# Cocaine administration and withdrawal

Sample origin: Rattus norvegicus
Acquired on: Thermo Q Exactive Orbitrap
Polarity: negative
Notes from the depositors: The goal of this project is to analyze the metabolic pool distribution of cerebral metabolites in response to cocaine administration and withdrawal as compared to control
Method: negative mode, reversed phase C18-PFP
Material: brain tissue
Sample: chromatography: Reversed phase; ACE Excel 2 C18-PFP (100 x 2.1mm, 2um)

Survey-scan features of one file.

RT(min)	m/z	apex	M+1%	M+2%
0.61	102.0	1.1e5	-	-
0.61	281.1	1.1e5	-	-
0.61	157.0	8.9e4	-	-
0.61	421.0	8.3e4	22	-
0.61	280.0	7.4e4	-	-
0.61	132.1	7.1e4	-	-
0.61	128.1	5.3e4	-	-
0.61	745.0	5.1e4	67	-
0.61	287.0	4.9e4	-	-
0.61	241.1	4.5e4	-	-
0.62	244.0	6.5e5	-	-
0.62	258.0	2.2e5	-	-
0.62	469.9	1.4e5	19	-
0.62	323.1	1.3e5	-	-
0.62	463.8	1.3e5	-	-
0.62	328.9	1.3e5	-	-
0.62	652.8	8.9e4	-	-
0.62	604.9	8.4e4	-	-
0.62	426.9	7.6e4	20	-
0.62	656.7	5.6e4	-	-
0.62	787.9	5.1e4	-	-
0.62	646.9	4.9e4	-	-
0.62	971.0	4.8e4	-	-
0.63	218.0	2.4e5	10	-
0.63	220.0	8.6e4	-	-
0.63	358.9	8.5e4	14	-
0.63	565.1	7.8e4	-	-
0.63	364.9	6.0e4	-	-
0.63	154.1	4.8e4	17	-
0.63	548.0	4.7e4	17	-
0.63	542.0	4.4e4	-	-
0.63	195.1	9.6e5	8	-
0.63	165.0	2.7e5	-	-
0.63	135.0	1.3e5	-	-
0.63	302.1	4.1e4	-	-
0.65	208.0	6.1e4	-	-
0.65	131.1	5.8e4	-	-
0.65	271.1	5.7e4	-	-
0.65	124.0	4.6e5	-	-
0.65	245.0	2.1e5	13	-
0.65	104.0	1.4e5	-	-
0.65	236.1	1.2e5	-	-
0.65	266.8	9.1e4	-	-
0.65	292.1	5.5e4	-	-
0.65	183.0	5.4e4	-	-
0.65	229.0	5.0e4	-	-
0.65	606.0	5.0e4	31	-
0.65	361.0	4.4e4	-	-
0.65	451.1	4.3e4	-	-
0.65	313.9	4.2e4	-	-
0.65	472.9	4.2e4	-	-
0.65	329.9	4.1e4	-	-
0.65	319.9	4.1e4	-	-
0.66	214.1	9.1e5	6	2
0.66	145.0	8.8e5	-	-
0.66	88.0	1.1e5	-	-
0.66	405.0	5.4e4	-	-
0.66	388.9	5.2e4	-	-
0.66	457.9	4.0e4	40	-
0.66	282.9	4.0e4	-	-
0.66	489.0	4.0e4	-	-
0.67	118.0	4.2e5	-	-
0.67	305.2	1.6e5	15	-
0.67	400.9	8.4e4	-	-
0.67	304.1	5.9e4	-	-
0.67	252.1	5.9e4	30	-
0.67	438.4	4.6e4	-	-
0.67	251.0	4.3e4	-	-
0.67	432.0	4.3e4	39	-
0.67	401.9	4.2e4	-	-
0.67	325.0	3.3e5	17	7
0.67	332.1	2.0e5	-	-
0.67	298.1	1.7e5	21	-
0.67	318.1	1.0e5	18	-
0.67	393.8	8.9e4	-	-
0.67	286.1	6.6e4	-	-
0.67	268.0	5.3e4	-	-
0.68	179.0	1.9e6	6	2
0.68	186.1	6.9e5	9	4
0.68	358.9	4.0e5	16	-
0.68	185.1	2.5e5	-	-
0.68	365.3	2.1e5	-	-
0.68	101.0	1.7e5	11	13
0.68	373.0	1.6e5	23	18
0.68	113.0	1.6e5	10	-
0.68	161.0	1.6e5	-	-
0.68	436.0	8.1e4	-	-
0.68	117.0	7.3e4	-	-
0.68	372.1	5.9e4	-	-
0.68	123.3	5.7e4	-	-
0.68	105.1	5.6e4	-	-
0.68	388.1	5.0e4	-	-
0.68	437.0	4.7e4	-	-
0.68	261.0	4.7e4	-	-
0.68	403.0	4.1e4	-	-
0.69	366.0	4.4e5	22	8
0.69	89.0	3.6e5	10	-
0.69	119.0	2.5e5	-	-
0.69	184.2	9.2e4	-	-
0.69	396.9	9.2e4	-	-
0.69	404.0	8.7e4	-	-
0.69	278.9	7.7e4	-	-
0.69	143.1	7.6e4	-	-
0.69	93.1	5.9e4	-	-
0.69	92.1	5.6e4	-	-
0.69	380.9	5.1e4	-	-
0.69	263.0	4.6e4	-	-
0.70	344.0	3.3e5	15	-
0.70	164.1	3.0e5	9	-
0.70	87.0	1.9e5	-	-
0.70	351.1	1.4e5	-	-
0.70	350.3	5.0e4	-	-
0.70	175.1	4.1e4	-	-
0.70	128.0	3.6e5	8	11
0.70	308.1	2.0e5	16	16
0.70	376.1	1.4e5	-	-
0.70	315.1	1.3e5	-	-
0.70	347.0	8.5e4	22	28
0.70	353.1	6.0e4	-	-
0.70	385.0	4.5e4	-	-
0.71	357.1	1.8e5	-	-
0.71	173.1	2.7e5	9	-
0.71	540.6	5.3e4	-	-
0.72	167.0	5.4e6	6	1
0.72	335.0	1.6e6	14	2
0.72	670.7	1.2e5	-	-
0.72	502.6	7.4e4	34	-
0.72	676.2	5.5e4	-	-
0.72	502.0	4.9e4	-	-
0.72	844.4	4.8e4	-	-
0.73	154.0	4.3e5	10	2
0.73	676.6	5.6e4	-	-
0.73	669.9	4.9e4	-	-
0.73	321.9	4.1e4	-	-
0.73	91.0	2.6e6	4	-
0.73	135.0	2.7e5	8	7
0.73	183.0	5.1e4	-	-
0.74	509.0	3.1e5	23	5
0.74	496.1	1.2e5	24	5
0.75	341.0	4.3e5	13	3
0.75	682.9	1.8e5	27	11
0.75	515.1	9.8e4	23	-
0.75	323.1	4.5e4	-	-
0.75	114.0	4.1e5	7	-
0.77	166.0	1.1e5	-	-
0.77	158.0	5.1e4	-	-
0.78	225.1	1.5e5	12	4
0.80	408.0	4.1e4	24	-
0.80	316.1	4.1e4	-	-
0.81	253.1	1.8e6	9	2
0.81	507.0	2.8e5	20	6
0.81	427.0	1.5e5	16	3
0.82	173.1	1.7e5	-	-
0.83	677.1	1.1e5	25	9
0.84	503.1	9.4e5	20	6
0.85	341.0	4.8e4	-	-
0.86	389.1	1.2e5	17	4
0.87	116.0	3.8e5	7	1
0.89	179.0	1.6e5	8	-
0.91	151.0	3.5e5	7	1
0.91	304.0	1.4e5	12	7
0.92	235.1	4.7e4	-	-
0.92	817.0	4.5e4	31	12
0.94	665.1	1.0e6	24	7
0.99	415.2	1.6e5	19	5
1.01	665.1	7.7e5	24	7
1.01	283.1	8.1e4	11	4
1.02	201.1	4.3e4	11	-
1.02	867.1	4.2e4	41	14
1.03	305.0	1.0e5	13	2
1.05	181.0	1.2e5	9	-
1.05	363.0	4.5e4	17	4
1.07	192.0	6.4e4	12	3
1.08	631.0	4.3e4	24	20
1.09	151.0	5.6e5	9	5
1.10	979.1	1.6e5	40	24
1.10	148.0	8.0e4	9	-
1.10	349.2	7.8e4	17	5
1.10	978.4	5.2e4	-	-
1.10	357.1	6.4e4	21	12
1.10	976.0	5.2e4	34	-
1.14	122.0	5.1e4	8	-
1.14	165.0	4.7e4	11	-
1.14	183.0	5.9e4	-	-
1.15	827.1	1.4e6	30	10
1.20	346.0	1.0e5	12	3
1.25	168.0	6.2e4	12	-
1.25	962.9	4.2e4	35	14
1.29	989.1	1.3e6	35	12
1.31	223.0	5.5e4	12	-
1.32	242.0	1.5e5	11	-
1.37	656.3	4.4e4	16	-
1.38	737.3	1.0e5	-	-
1.38	236.1	7.8e4	15	2
1.39	130.0	2.9e5	7	1
1.39	818.3	2.6e5	18	-
1.40	899.4	4.0e5	29	4
1.40	278.1	3.3e5	14	3
1.40	980.5	3.2e5	29	-
1.40	557.0	2.1e5	24	7
